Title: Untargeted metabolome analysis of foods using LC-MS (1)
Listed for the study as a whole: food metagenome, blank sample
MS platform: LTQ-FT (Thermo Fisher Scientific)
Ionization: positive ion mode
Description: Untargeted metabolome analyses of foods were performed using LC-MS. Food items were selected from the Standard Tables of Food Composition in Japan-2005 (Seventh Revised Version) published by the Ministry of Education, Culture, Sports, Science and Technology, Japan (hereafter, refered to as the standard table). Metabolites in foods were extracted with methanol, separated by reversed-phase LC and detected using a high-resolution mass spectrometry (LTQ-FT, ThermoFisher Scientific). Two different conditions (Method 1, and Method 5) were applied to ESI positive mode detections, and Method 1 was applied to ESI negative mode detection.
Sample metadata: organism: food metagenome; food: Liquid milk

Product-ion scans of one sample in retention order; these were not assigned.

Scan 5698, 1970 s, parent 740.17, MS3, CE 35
++++ >50%: 647.0204 / 728.3911 | +++ 20-50%: 647.9438 / 652.9227 / 658.4959 / 683.7239 / 687.3269 / 700.9049 / 701.6942 / 724.8913

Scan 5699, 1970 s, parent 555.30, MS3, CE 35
++++ >50%: 526.6436 | +++ 20-50%: 522.8124 | ++ 5-20%: 411.8427 / 471.3476 / 487.6288 / 494.5904 / 507.1487 / 541.0646 / 544.4399 / 546.2886

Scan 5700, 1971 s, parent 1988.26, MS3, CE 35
++++ >50%: 1913.2227 / 1936.0798 / 1951.8633 / 1967.1084 | +++ 20-50%: 1940.0188 / 1961.7302 / 1969.3467 / 1973.3604 / 1988.2830 | ++ 5-20%: 1854.3096

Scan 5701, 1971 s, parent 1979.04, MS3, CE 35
++++ >50%: 1902.1853 / 1971.0256 | +++ 20-50%: 1833.9226 / 1901.3413 / 1937.4595 / 1972.6965 / 1977.1494 | ++ 5-20%: 1852.0496 / 1872.5422 / 1925.9558

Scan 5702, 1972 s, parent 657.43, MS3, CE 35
++++ >50%: 528.3937 / 629.4657 | +++ 20-50%: 640.5041 | ++ 5-20%: 286.0907 / 371.3029 / 399.3715 / 500.4972 / 509.4694 / 639.5917 / 642.6844

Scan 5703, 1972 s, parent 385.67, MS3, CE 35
++++ >50%: 376.6861 | ++ 5-20%: 312.2392 / 320.3105 / 344.8802 / 354.0716 / 362.5957 / 363.2258 / 367.7788 / 371.8350 | + <5%: 289.4229

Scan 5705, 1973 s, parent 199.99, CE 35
++++ >50%: 158.8295

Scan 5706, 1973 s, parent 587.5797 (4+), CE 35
++++ >50%: 739.8191 / 740.4572 | +++ 20-50%: 555.1920 / 701.9317 / 1906.4972 / 1933.0970 / 1956.7107 / 1999.4637 | ++ 5-20%: 1989.9410 / 1996.6139

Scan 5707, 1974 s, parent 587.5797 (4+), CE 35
++++ >50%: 739.9688 | +++ 20-50%: 555.3303 / 701.7879 / 740.6676 | ++ 5-20%: 572.2528 / 621.0760 / 734.1569 / 1938.0985 / 1991.7548 / 1997.6127

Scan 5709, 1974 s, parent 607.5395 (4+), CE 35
++++ >50%: 1983.7479 | +++ 20-50%: 514.9084 / 558.3240 / 715.1416 / 723.7953 / 755.4133 / 780.3879 / 781.1439 / 868.4962 / 1954.2874

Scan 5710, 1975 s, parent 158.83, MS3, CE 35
++++ >50%: 96.8694 | +++ 20-50%: 114.8790 | ++ 5-20%: 117.8636 | + <5%: 94.8255 / 116.7462 / 141.1902

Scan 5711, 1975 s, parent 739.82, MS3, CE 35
++++ >50%: 658.4720 / 724.7798 / 728.3080 | +++ 20-50%: 650.1976 / 652.8011 / 674.4889 / 693.0800 / 696.8758 / 722.4277 / 730.2296
